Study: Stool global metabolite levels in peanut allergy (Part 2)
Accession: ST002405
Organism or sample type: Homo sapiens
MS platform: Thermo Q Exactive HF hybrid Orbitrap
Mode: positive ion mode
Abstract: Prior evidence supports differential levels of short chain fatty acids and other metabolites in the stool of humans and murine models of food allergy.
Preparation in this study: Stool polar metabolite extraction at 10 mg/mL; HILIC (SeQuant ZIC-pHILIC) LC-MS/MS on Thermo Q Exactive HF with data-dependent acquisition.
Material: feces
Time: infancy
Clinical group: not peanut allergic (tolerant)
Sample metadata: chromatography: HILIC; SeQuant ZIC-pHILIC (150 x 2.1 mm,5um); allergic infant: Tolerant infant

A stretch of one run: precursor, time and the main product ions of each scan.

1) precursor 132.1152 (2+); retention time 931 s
strong (>30%): 115.095 73.085
medium (5-30%): 72.082 72.045 73.049 114.092
weak (<5%): 60.045

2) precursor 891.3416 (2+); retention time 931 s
strong (>30%): 204.087 138.055 84.045
medium (5-30%): 126.055 96.045 205.090 186.076 168.066 144.066 366.139
weak (<5%): 139.058 98.061 133.061 97.029 69.034 109.029 127.059

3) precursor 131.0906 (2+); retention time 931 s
strong (>30%): 114.092 72.082
medium (5-30%): 72.045
weak (<5%): 60.045

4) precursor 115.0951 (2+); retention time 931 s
strong (>30%): 115.095
medium (5-30%): 73.085 72.081 72.045 73.048 56.058 60.045
weak (<5%): 55.055 61.048 78.609 75.296 72.107 85.879 96.223 121.783 58.934 85.805 85.771 75.153 82.115 78.562 82.005

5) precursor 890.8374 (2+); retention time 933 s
strong (>30%): 204.087 138.055
medium (5-30%): 84.045 126.055 186.076 96.045 168.066 366.140 144.065
weak (<5%): 98.061 133.061 97.029 56.050

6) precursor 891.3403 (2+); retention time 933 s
strong (>30%): 204.087 138.055
medium (5-30%): 84.045 126.055 96.045 205.090 168.065 186.076 366.138 144.065
weak (<5%): 98.061 133.061 139.058 97.029

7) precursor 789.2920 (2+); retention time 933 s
strong (>30%): 204.087 138.055 126.055
medium (5-30%): 84.045 168.066 366.139 96.045 186.076 144.066
weak (<5%): 133.061 97.029 98.060

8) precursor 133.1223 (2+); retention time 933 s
strong (>30%): 116.097 72.082
medium (5-30%): 133.123 73.085 74.088 115.095
weak (<5%): 74.050 77.700 107.881 81.193

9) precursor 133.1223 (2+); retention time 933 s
strong (>30%): 116.097 72.081
medium (5-30%): 73.085 133.124 74.088 115.095 74.050
weak (<5%): 78.397 73.048 77.942 72.045 78.403 152.771 78.373 75.097 152.758 85.659 78.342 72.001 78.349

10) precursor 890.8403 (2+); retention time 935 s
strong (>30%): 204.087 138.055
medium (5-30%): 84.045 126.055 186.076 96.045 168.066 366.140 144.066
weak (<5%): 98.061 133.061 336.140 97.029 240.097 69.034 109.029 81.034

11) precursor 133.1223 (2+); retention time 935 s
strong (>30%): 116.097 72.082
medium (5-30%): 133.124 73.085 74.088 115.095 74.050
weak (<5%): 73.049 74.082 70.696

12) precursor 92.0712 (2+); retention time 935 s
strong (>30%): 92.071 74.061 56.050
weak (<5%): 84.818 77.555 81.134 96.227 77.696 74.380 88.946 81.188 68.513 71.373 77.946

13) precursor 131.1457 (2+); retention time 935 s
strong (>30%): 114.092 72.082
medium (5-30%): 72.045
weak (<5%): 60.045

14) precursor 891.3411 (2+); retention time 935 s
strong (>30%): 204.087 138.055 84.045
medium (5-30%): 126.055 205.090 168.066 186.076 96.045 366.141 144.066
weak (<5%): 98.061 139.059 109.029 133.061 127.059 81.034

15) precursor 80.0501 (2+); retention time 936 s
strong (>30%): 80.050
weak (<5%): 53.039

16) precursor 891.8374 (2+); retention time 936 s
strong (>30%): 204.087 84.045 138.055
medium (5-30%): 126.055 205.090 96.045 186.077 168.066 144.066
weak (<5%): 139.058 366.142 98.061 300.378 72.209 72.151 78.550 69.236 1185.541 153.652 69.285 133.061 75.317

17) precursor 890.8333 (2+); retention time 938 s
strong (>30%): 204.087 138.055
medium (5-30%): 84.045 126.055 168.066 186.077 96.045 144.066 366.139 98.061

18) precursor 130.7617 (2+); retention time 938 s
strong (>30%): 114.092 72.082
weak (<5%): 72.045 60.045

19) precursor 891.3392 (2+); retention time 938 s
strong (>30%): 204.087 138.055 126.055 84.045
medium (5-30%): 96.045 205.090 186.075 144.065 168.065 366.139 98.061
weak (<5%): 133.061 139.059 81.034 69.034

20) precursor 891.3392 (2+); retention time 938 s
strong (>30%): 204.087 138.055 84.045
medium (5-30%): 126.055 96.045 205.090 168.066 186.076 144.065 366.140 139.058
weak (<5%): 69.034 109.029 98.060 133.061

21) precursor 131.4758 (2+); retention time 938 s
strong (>30%): 115.095 73.085
medium (5-30%): 72.081 114.092
weak (<5%): 72.045 73.049 75.104 71.946 75.108 107.886 85.667 103.580 78.468 78.409 89.734 94.057 85.617 75.038 81.830 96.234 78.357 75.020

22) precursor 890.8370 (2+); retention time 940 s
strong (>30%): 204.087 138.055
medium (5-30%): 126.055 84.045 186.076 96.045 168.066 366.139 144.065
weak (<5%): 133.062 98.061

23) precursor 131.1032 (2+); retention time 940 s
strong (>30%): 114.092 72.082
medium (5-30%): 72.045
weak (<5%): 60.045 55.055

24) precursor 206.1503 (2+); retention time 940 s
strong (>30%): 206.152
medium (5-30%): 84.081 58.066 70.066
weak (<5%): 241.155 60.082 78.571 85.751 72.124 107.879 78.409 78.436 72.157 81.923 54.128 78.458 78.426 58.937 103.957 70.696 75.108 85.836

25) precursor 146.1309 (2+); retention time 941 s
strong (>30%): 129.111 87.100 86.097
medium (5-30%): 70.074 72.045 73.049 69.071 128.107 60.045
weak (<5%): 104.127

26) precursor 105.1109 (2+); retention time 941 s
strong (>30%): 105.111
medium (5-30%): 61.085 60.082
weak (<5%): 59.069 58.066 77.813 121.792 70.698 77.838

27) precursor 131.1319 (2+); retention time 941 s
strong (>30%): 114.092 72.082
medium (5-30%): 72.045
weak (<5%): 60.045

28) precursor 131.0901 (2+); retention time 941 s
strong (>30%): 114.092 72.082
medium (5-30%): 72.045
weak (<5%): 60.045

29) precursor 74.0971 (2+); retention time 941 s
strong (>30%): 74.097
weak (<5%): 86.368 78.464 82.040 78.431 85.814 72.061 77.839 94.076 72.106 85.762 69.187 77.948 54.130 78.510 58.939 66.487 72.075 72.094 78.440 61.444 69.199

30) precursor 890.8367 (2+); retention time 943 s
strong (>30%): 204.087 138.055
medium (5-30%): 84.045 126.055 168.066 96.045 186.076 366.137 144.065
weak (<5%): 97.029 98.060 133.061 72.498 72.408 78.917 72.461 86.338 72.543 96.221 75.669 69.614 78.899

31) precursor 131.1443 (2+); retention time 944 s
strong (>30%): 114.092 72.082
medium (5-30%): 72.045
weak (<5%): 60.045 55.055

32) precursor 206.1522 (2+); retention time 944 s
strong (>30%): 206.152
medium (5-30%): 84.081 58.066 70.066
weak (<5%): 60.082 241.154 184.157 86.365 195.148 159.069 181.912

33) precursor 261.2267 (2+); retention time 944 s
strong (>30%): 131.118
medium (5-30%): 114.092 72.082

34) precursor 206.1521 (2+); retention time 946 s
strong (>30%): 206.152
medium (5-30%): 84.081 58.066 70.066
weak (<5%): 241.155 60.082 184.157

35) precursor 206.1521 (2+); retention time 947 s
strong (>30%): 206.152
medium (5-30%): 84.081 58.066 70.066
weak (<5%): 184.157 60.082

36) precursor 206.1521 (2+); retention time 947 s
strong (>30%): 206.152
medium (5-30%): 84.081 58.066 70.066
weak (<5%): 241.155 60.082 184.157

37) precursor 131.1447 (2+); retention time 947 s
strong (>30%): 114.092 72.082
medium (5-30%): 72.045
weak (<5%): 60.045

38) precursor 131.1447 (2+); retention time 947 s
strong (>30%): 114.092 72.082
medium (5-30%): 72.045
weak (<5%): 60.045 55.055

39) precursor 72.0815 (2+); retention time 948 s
strong (>30%): 72.082
weak (<5%): 55.055

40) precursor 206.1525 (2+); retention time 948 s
strong (>30%): 206.152
medium (5-30%): 84.081 58.066 70.066
weak (<5%): 241.155 60.082 184.158 81.384 98.150

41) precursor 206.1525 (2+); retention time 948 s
strong (>30%): 206.152
medium (5-30%): 58.066 84.081 70.066
weak (<5%): 184.157 60.082

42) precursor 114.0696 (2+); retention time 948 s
strong (>30%): 72.082 72.045 55.055 60.045

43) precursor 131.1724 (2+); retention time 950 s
strong (>30%): 114.092 72.082
medium (5-30%): 72.045
weak (<5%): 60.045 55.055

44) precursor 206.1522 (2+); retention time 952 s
strong (>30%): 206.152
medium (5-30%): 84.081 58.066 70.066
weak (<5%): 60.082 241.154 184.157

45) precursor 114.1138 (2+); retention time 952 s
strong (>30%): 72.082 72.045 55.055 60.045

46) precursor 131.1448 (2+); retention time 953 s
strong (>30%): 114.092 72.082
medium (5-30%): 72.045
weak (<5%): 60.045

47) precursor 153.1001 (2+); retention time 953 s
strong (>30%): 153.100
medium (5-30%): 78.020 78.016 77.940 77.991 103.159 85.239 108.526 85.273 85.254 81.598 81.526 81.494 108.516 85.268 89.278 71.629 104.549 93.570 71.651 52.891 93.579

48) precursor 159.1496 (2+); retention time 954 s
strong (>30%): 86.097 159.149 142.123
medium (5-30%): 86.061 72.081 57.034 69.071 103.123

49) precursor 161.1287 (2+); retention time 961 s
strong (>30%): 144.102 161.129 143.118 84.081 126.092
medium (5-30%): 102.092 114.092 88.040 86.097 85.065 67.055 69.071 56.050
weak (<5%): 76.040 60.045

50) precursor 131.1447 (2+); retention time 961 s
strong (>30%): 114.092 72.082
medium (5-30%): 72.045
weak (<5%): 60.045 55.055

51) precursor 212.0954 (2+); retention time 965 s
strong (>30%): 212.095
medium (5-30%): 58.066
weak (<5%): 72.081 123.011 90.092 88.076 168.070 195.113

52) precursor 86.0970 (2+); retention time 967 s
strong (>30%): 86.097
medium (5-30%): 69.071
weak (<5%): 81.131 77.643 81.161 93.292 77.764 74.412 97.930 77.666 77.749 97.734 102.860 74.390 81.245 77.776 102.829 77.619 79.932 88.901 74.418 74.494

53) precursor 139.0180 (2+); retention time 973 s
strong (>30%): 56.966
medium (5-30%): 86.360 75.715 78.999 86.298 81.045 86.293 122.071 78.923 107.873 51.916 75.543 54.125 125.366 121.782 78.853

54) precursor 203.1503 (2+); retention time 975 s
strong (>30%): 203.150 70.066
medium (5-30%): 172.108 116.071 71.061 133.097 88.088 115.087 158.129
weak (<5%): 72.082 126.103

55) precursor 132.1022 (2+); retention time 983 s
strong (>30%): 115.095 73.085
medium (5-30%): 72.082 86.097 114.092
weak (<5%): 72.045 73.049 60.045 55.055

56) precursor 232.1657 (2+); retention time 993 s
strong (>30%): 86.097 103.123 232.166
medium (5-30%): 84.045 214.155 130.050 215.139 69.071 84.081 169.134
weak (<5%): 96.045 198.112

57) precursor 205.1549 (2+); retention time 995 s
strong (>30%): 205.155 84.081 130.086
medium (5-30%): 56.050 160.133
weak (<5%): 142.124 67.055 78.854 58.066 75.509 76.077 78.827 121.780 82.369 75.546 104.271

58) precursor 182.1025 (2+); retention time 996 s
strong (>30%): 182.102
medium (5-30%): 164.092 69.034 129.055
weak (<5%): 111.045 60.045 85.029 110.060 78.799 146.081 103.039 99.045 83.050 61.029 86.125 78.958 96.232 75.484 87.045 58.939 72.397 82.337

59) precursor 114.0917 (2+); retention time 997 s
strong (>30%): 114.092
medium (5-30%): 72.082 72.045 60.045
weak (<5%): 55.055 79.055 69.071 96.081 78.743 75.461 75.428 107.887 68.050 132.003 82.441 72.318 121.794 97.065

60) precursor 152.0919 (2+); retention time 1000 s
strong (>30%): 152.092
medium (5-30%): 59.050 134.081 69.034 73.066 99.045 98.061 58.066 60.045
weak (<5%): 57.034 56.050 135.102 116.071 61.029 73.029 134.060 78.801 75.578 78.900 54.128 77.944 75.424
